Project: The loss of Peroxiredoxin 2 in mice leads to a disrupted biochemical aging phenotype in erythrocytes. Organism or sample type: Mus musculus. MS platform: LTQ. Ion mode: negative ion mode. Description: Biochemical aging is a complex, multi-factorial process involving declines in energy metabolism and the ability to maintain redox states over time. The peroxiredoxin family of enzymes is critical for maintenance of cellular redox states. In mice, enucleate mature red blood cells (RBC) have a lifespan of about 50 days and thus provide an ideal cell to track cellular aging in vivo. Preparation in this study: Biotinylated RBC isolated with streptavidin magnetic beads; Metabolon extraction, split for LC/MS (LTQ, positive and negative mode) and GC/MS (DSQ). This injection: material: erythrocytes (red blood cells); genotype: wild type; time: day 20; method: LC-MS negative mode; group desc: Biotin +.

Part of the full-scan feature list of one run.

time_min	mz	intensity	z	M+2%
4.69	675.2	9.7e2	-	-
4.69	359.2	9.4e2	-	-
4.69	389.7	9.3e2	-	-
4.70	418.4	4.7e3	-	-
4.70	440.5	4.5e3	-	-
4.70	272.9	2.5e3	-	-
4.70	476.5	1.8e3	-	-
4.70	593.3	1.6e3	-	-
4.70	632.9	1.2e3	-	-
4.70	287.3	1.2e3	-	-
4.70	478.6	1.1e3	-	-
4.70	560.5	1.0e3	1	-
4.70	607.0	9.9e2	-	-
4.70	394.3	9.7e2	-	-
4.70	628.7	9.1e2	-	-
4.70	470.6	9.1e2	-	-
4.71	542.3	1.8e3	-	-
4.71	335.6	1.4e3	-	-
4.71	449.1	1.2e3	-	-
4.71	420.7	1.0e3	-	-
4.71	466.1	1.0e3	-	-
4.71	477.4	9.4e2	-	-
4.71	423.5	9.4e2	-	-
4.71	633.8	8.9e2	-	-
4.71	413.5	8.9e2	-	-
4.72	524.1	6.7e3	1	22
4.72	415.9	1.4e3	-	-
4.72	553.9	1.3e3	1	-
4.72	467.9	1.1e3	-	-
4.72	375.1	2.8e3	-	-
4.72	192.1	2.7e3	-	-
4.72	407.6	2.0e3	-	-
4.72	370.5	1.8e3	-	-
4.72	340.8	1.7e3	-	-
4.72	379.7	1.2e3	-	-
4.72	445.6	1.2e3	-	-
4.72	480.1	1.1e3	-	-
4.72	636.6	1.1e3	-	-
4.72	679.5	1.0e3	1	-
4.73	517.8	1.3e3	-	-
4.73	568.4	9.9e2	-	-
4.73	493.1	9.7e2	-	-
4.74	156.5	2.8e3	-	-
4.74	396.6	2.0e3	-	-
4.74	541.8	1.5e3	-	-
4.74	274.2	1.3e3	-	-
4.74	427.0	1.3e3	-	-
4.74	276.1	1.0e3	-	-
4.74	531.3	9.3e2	-	-
4.75	271.3	3.0e3	-	-
4.75	592.0	2.9e3	-	-
4.75	331.5	2.0e3	-	-
4.75	484.5	1.6e3	-	-
4.75	309.1	1.6e3	-	-
4.75	436.3	1.3e3	-	-
4.75	354.8	1.1e3	-	-
4.75	286.3	1.1e3	-	-
4.75	611.6	1.0e3	-	-
4.75	287.0	2.9e3	-	-
4.75	345.8	2.1e3	-	-
4.75	272.6	2.1e3	-	-
4.75	523.5	1.8e3	-	-
4.75	363.7	1.8e3	-	-
4.75	348.3	1.6e3	-	-
4.75	472.6	1.3e3	-	-
4.75	397.4	1.1e3	-	-
4.75	399.8	1.1e3	-	-
4.75	386.5	1.0e3	-	-
4.76	264.3	2.2e3	-	-
4.76	484.1	1.2e3	-	-
4.76	402.3	1.1e3	-	-
4.76	791.1	1.1e3	-	-
4.76	336.8	1.1e3	-	-
4.76	448.6	9.3e2	-	-
4.77	414.4	1.7e3	-	-
4.77	329.7	1.5e3	-	-
4.77	533.3	1.2e3	-	-
4.77	446.1	1.2e3	-	-
4.77	479.6	1.1e3	-	-
4.77	446.7	9.8e2	-	-
4.78	265.2	3.1e3	-	-
4.78	452.1	1.4e3	-	-
4.78	437.3	1.2e3	-	-
4.78	435.7	1.1e3	-	-
4.78	517.9	1.0e3	-	-
4.78	511.5	9.6e2	-	-
4.78	342.6	9.5e2	-	-
4.78	393.7	9.4e2	-	-
4.78	391.5	9.0e2	-	-
4.78	334.6	6.9e3	-	-
4.78	242.6	5.0e3	-	-
4.78	228.2	3.9e3	-	-
4.78	226.4	1.3e3	-	-
4.78	398.6	1.2e3	-	-
4.78	351.3	1.2e3	-	-
4.78	315.5	1.2e3	-	-
4.78	357.8	1.1e3	-	-
4.78	447.8	9.3e2	-	-
4.79	252.0	2.6e3	-	-
4.79	310.4	2.0e3	-	-
4.79	477.6	1.5e3	-	-
4.79	554.4	1.2e3	-	-
4.79	348.6	1.1e3	-	-
4.79	453.8	1.1e3	-	-
4.79	423.4	1.1e3	-	-
4.79	563.1	1.1e3	-	-
4.79	623.8	1.0e3	-	-
4.79	552.5	9.2e2	-	-
4.80	454.5	1.7e3	-	-
4.80	430.9	1.6e3	-	-
4.80	386.9	1.4e3	-	-
4.80	485.7	1.4e3	-	-
4.80	426.6	1.4e3	-	-
4.80	491.8	1.1e3	-	-
4.80	369.6	1.0e3	-	-
4.80	542.8	1.0e3	-	-
4.80	413.4	9.3e2	-	-
4.80	562.6	9.0e2	-	-
4.80	517.4	9.0e2	-	-
4.81	417.3	2.5e3	-	-
4.81	480.4	1.5e3	-	-
4.81	395.7	1.4e3	-	-
4.81	303.8	1.3e3	-	-
4.81	434.4	1.3e3	-	-
4.81	403.4	1.2e3	-	-
4.81	522.9	1.1e3	-	-
4.81	535.8	1.0e3	-	-
4.81	520.8	1.0e3	-	-
4.81	506.6	1.0e3	-	-
4.81	595.2	9.5e2	-	-
4.81	442.5	1.7e3	-	-
4.81	327.4	1.6e3	-	-
4.81	428.9	1.4e3	-	-
4.81	647.3	1.0e3	1	-
4.81	858.9	1.0e3	-	-
4.81	475.6	9.8e2	-	-
4.82	379.9	6.9e3	1	-
4.82	381.9	4.2e3	-	-
4.82	394.8	2.3e3	-	-
4.82	378.5	2.2e3	-	-
4.82	272.8	2.0e3	-	-
4.82	142.2	1.7e3	-	-
4.82	372.2	1.6e3	-	-
4.82	462.5	1.6e3	-	-
4.82	558.4	1.5e3	-	-
4.82	409.7	1.4e3	-	-
4.82	259.0	1.2e3	-	-
4.82	404.0	1.2e3	-	-
4.82	421.4	1.1e3	-	-
4.82	288.3	9.5e2	-	-
4.83	441.7	3.2e3	-	-
4.83	282.4	3.1e3	-	-
4.83	286.6	2.5e3	-	-
4.83	270.4	2.1e3	-	-
4.83	392.6	2.0e3	-	-
4.83	406.8	1.6e3	-	-
4.83	348.1	1.6e3	-	-
4.83	444.7	1.3e3	-	-
4.83	453.0	1.2e3	-	-
4.83	446.1	1.2e3	-	-
4.83	416.3	9.5e2	-	-
4.84	353.2	1.8e3	-	-
4.84	671.0	1.5e3	-	-
4.84	501.5	1.4e3	-	-
4.84	411.3	1.1e3	-	-
4.84	401.7	1.0e3	-	-
4.84	544.9	9.2e2	-	-
4.84	298.3	2.4e3	-	-
4.84	429.6	1.2e3	-	-
4.84	393.3	1.1e3	-	-
4.84	492.7	1.1e3	-	-
4.84	559.8	1.0e3	-	-
4.84	471.2	9.7e2	-	-
4.85	266.4	6.0e3	-	-
4.85	203.0	3.3e3	-	-
4.85	350.7	1.7e3	-	-
4.85	385.4	1.4e3	-	-
4.85	426.9	1.2e3	-	-
4.85	224.2	1.1e3	-	-
4.85	304.2	9.9e2	-	-
4.86	417.8	3.4e3	-	-
4.86	268.5	2.6e3	-	-
4.86	467.0	1.4e3	-	-
4.86	348.4	1.3e3	-	-
4.86	451.3	1.0e3	-	-
4.86	450.2	9.3e2	-	-
4.87	345.5	1.2e4	1	-
4.87	344.5	1.1e4	-	-
4.87	342.5	5.3e3	-	-
4.87	170.3	4.0e3	-	-
4.87	238.2	3.5e3	-	-
4.87	340.5	2.4e3	-	-
4.87	439.7	1.9e3	-	-
4.87	339.2	1.8e3	-	-
4.87	468.6	1.6e3	-	-
4.87	572.2	1.5e3	-	-
4.87	432.3	1.0e3	-	-
4.87	574.3	9.6e2	-	-
4.87	570.0	9.1e2	-	-
4.87	343.4	5.6e3	-	-
4.87	341.4	2.4e3	-	-
4.87	339.5	2.1e3	-	-
4.87	336.3	1.8e3	-	-
4.87	433.9	1.7e3	-	-
4.87	628.6	1.4e3	-	-
4.87	441.4	1.4e3	-	-
4.87	431.4	9.5e2	-	-
4.87	655.9	9.3e2	-	-
4.88	329.5	2.7e3	-	-
4.88	332.5	2.4e3	-	-
4.88	337.5	2.0e3	-	-
4.88	156.2	1.9e3	-	-
4.88	349.9	1.4e3	-	-
4.88	478.1	1.3e3	-	-
4.88	455.9	1.1e3	-	-
4.88	505.0	9.4e2	-	-
4.89	316.5	3.0e3	-	-
4.89	516.2	2.7e3	1	-
4.89	373.9	1.2e3	-	-
4.89	366.3	1.1e3	-	-
4.89	323.1	1.1e3	-	-
4.89	581.9	9.8e2	-	-
4.89	371.8	9.6e2	-	-
4.89	437.7	8.9e2	-	-
4.90	501.7	2.0e3	-	-
4.91	542.2	2.6e3	-	-
4.91	464.0	9.6e2	-	-
4.91	555.9	9.5e2	-	-
4.91	182.2	3.6e3	-	-
4.91	436.8	2.1e3	-	-
4.91	357.4	1.6e3	-	-
4.91	349.2	1.4e3	-	-
4.91	386.1	1.4e3	-	-
4.91	576.1	1.3e3	-	-
4.92	302.7	4.3e3	-	-
4.92	328.7	3.8e3	-	-
4.92	262.2	3.5e3	-	-
4.92	220.1	2.9e3	-	-
4.92	371.1	2.8e3	-	-
4.92	387.5	2.2e3	-	-
4.92	347.4	2.1e3	-	-
4.92	476.8	2.1e3	-	-
4.92	708.0	1.8e3	-	-
4.92	446.5	1.7e3	-	-
4.92	499.5	1.7e3	-	-
4.92	547.6	1.5e3	-	-
4.92	488.2	1.4e3	-	-
4.92	519.8	1.3e3	-	-
4.92	500.3	1.3e3	-	-
4.92	405.5	1.3e3	-	-
4.92	511.4	9.8e2	-	-
4.92	260.1	9.4e2	-	-
4.92	512.3	9.1e2	-	-
4.93	379.0	5.6e3	-	-
4.93	249.1	5.5e3	-	-
4.93	401.0	4.9e3	-	-
4.93	301.3	3.2e3	-	-
4.93	685.2	3.2e3	-	-
4.93	322.7	3.1e3	-	-
4.93	458.9	2.8e3	-	-
4.93	443.4	2.6e3	-	-
4.93	606.0	2.6e3	-	-
4.93	376.9	2.4e3	-	-
4.93	263.2	2.3e3	-	-
4.93	765.5	2.0e3	1	-
4.93	433.1	2.0e3	-	-
4.93	669.1	2.0e3	-	-
4.93	416.2	2.0e3	-	-
4.93	593.4	1.9e3	-	-
4.93	664.3	1.7e3	-	-
4.93	468.3	1.7e3	-	-
4.93	500.7	1.7e3	-	-
4.93	471.7	1.6e3	-	-
4.93	540.4	1.6e3	-	-
4.93	855.7	1.5e3	-	-
4.93	409.5	1.5e3	-	-
4.93	484.0	1.5e3	-	-
4.93	335.8	1.4e3	-	-
4.93	874.1	1.3e3	-	-
4.93	518.3	1.1e3	-	-
4.93	538.2	1.1e3	-	-
4.93	658.8	1.0e3	-	-
4.93	209.9	8.2e3	-	-
4.93	370.8	6.0e3	-	-
4.93	258.3	5.9e3	-	-
4.93	502.3	4.7e3	-	-
4.93	303.2	3.7e3	-	-
4.93	525.3	3.6e3	-	-
4.93	274.2	2.5e3	-	-
4.93	438.7	2.5e3	-	-
4.93	451.0	2.2e3	-	-
4.93	367.6	2.2e3	-	-
4.93	490.5	1.9e3	-	-
4.93	592.2	1.9e3	-	-
4.93	840.1	1.8e3	-	-
4.93	414.5	1.6e3	-	-
4.93	555.2	1.4e3	-	-
4.93	391.1	1.4e3	-	-
4.93	657.4	1.4e3	-	-
4.93	453.3	1.3e3	-	-
4.93	822.1	1.2e3	-	-
4.93	552.4	1.1e3	-	-
4.94	266.4	7.9e3	-	-
4.94	264.4	4.4e3	-	-
4.94	287.0	3.5e3	1	-
4.94	362.2	2.3e3	-	-
4.94	240.2	2.1e3	-	-
4.94	666.6	1.8e3	-	-
4.94	386.6	1.6e3	-	-
4.94	408.2	1.5e3	-	-
4.94	419.6	1.4e3	-	-
4.94	608.0	1.3e3	-	-
4.94	560.5	1.1e3	-	-
4.94	483.1	1.1e3	-	-
4.94	449.3	1.1e3	-	-
4.95	266.1	6.1e3	-	-
4.95	376.2	5.8e3	-	-
4.95	480.2	3.6e3	-	-
4.95	377.2	2.6e3	-	-
4.95	233.2	2.5e3	-	-
4.95	373.0	2.2e3	-	-
4.95	491.4	1.9e3	-	-
4.95	522.0	1.7e3	-	-
4.95	394.5	1.7e3	-	-
4.95	248.2	1.5e3	-	-
4.95	110.2	1.5e3	-	-
4.95	429.2	1.4e3	-	-
4.95	467.7	1.3e3	-	-
4.95	421.4	1.1e3	-	-
4.95	523.0	9.9e2	-	-
4.95	312.5	6.3e3	-	-
4.95	387.1	2.4e3	-	-
4.95	448.4	1.4e3	-	-
4.95	666.2	1.4e3	-	-
4.95	206.0	1.3e3	-	-
4.95	339.6	1.2e3	-	-
4.95	438.1	1.1e3	-	-
4.95	352.9	1.1e3	-	-
4.95	427.0	9.2e2	-	-
4.96	311.1	8.8e3	-	-
4.96	403.3	2.1e3	-	-
4.96	396.3	2.1e3	-	-
4.96	556.2	1.5e3	-	-
4.96	557.3	9.4e2	-	-
4.96	614.8	8.9e2	-	-
4.97	360.2	3.4e3	-	-
4.97	296.4	1.9e3	-	-
4.97	436.2	1.6e3	-	-
4.97	348.6	1.6e3	-	-
4.97	368.8	1.4e3	-	-
4.97	424.6	1.2e3	-	-
4.97	470.9	1.0e3	-	-
4.98	397.5	2.1e3	-	-
4.98	834.2	1.5e3	-	-
4.98	820.6	1.4e3	-	-
4.98	574.3	1.3e3	-	-
4.98	355.5	1.2e3	-	-
4.98	393.8	1.1e3	-	-
4.98	593.0	1.1e3	-	-
4.98	422.3	1.0e3	-	-
4.98	583.3	9.1e2	-	-
4.98	456.3	4.4e3	-	-
4.98	418.1	2.5e3	-	-
4.98	439.3	1.5e3	-	-
4.98	374.5	1.5e3	-	-
4.98	324.5	1.4e3	-	-
4.98	462.1	1.2e3	-	-
4.98	607.0	1.0e3	-	-
4.98	504.8	9.5e2	-	-
4.99	302.2	1.9e3	-	-
4.99	223.0	1.6e3	-	-
4.99	419.0	1.5e3	-	-
4.99	375.1	1.1e3	-	-
4.99	490.0	1.0e3	-	-
4.99	587.4	1.0e3	-	-
4.99	499.3	9.1e2	-	-
5.00	250.3	7.5e3	-	-
5.00	526.2	2.6e3	-	-
5.00	527.3	1.5e3	-	-
5.00	644.4	1.5e3	-	-
5.00	472.8	1.1e3	-	-
5.00	570.3	1.0e3	-	-
5.00	382.0	9.3e2	-	-
5.00	576.5	8.9e2	-	-
5.01	399.2	3.5e3	-	-
5.01	652.9	2.4e3	-	-
5.01	631.1	2.2e3	1	-
5.01	392.7	2.1e3	-	-
5.01	216.2	1.8e3	-	-
5.01	460.2	1.1e3	-	-
5.01	327.1	8.1e3	-	-
5.01	226.3	2.8e3	-	-
5.01	352.3	1.6e3	-	-
5.01	497.2	1.5e3	1	-
5.02	266.4	9.0e3	-	-
5.02	321.3	1.5e3	-	-
5.02	337.2	1.4e3	-	-
5.02	357.2	1.2e3	-	-
5.03	474.1	4.0e3	-	-
5.03	504.2	2.2e3	-	-
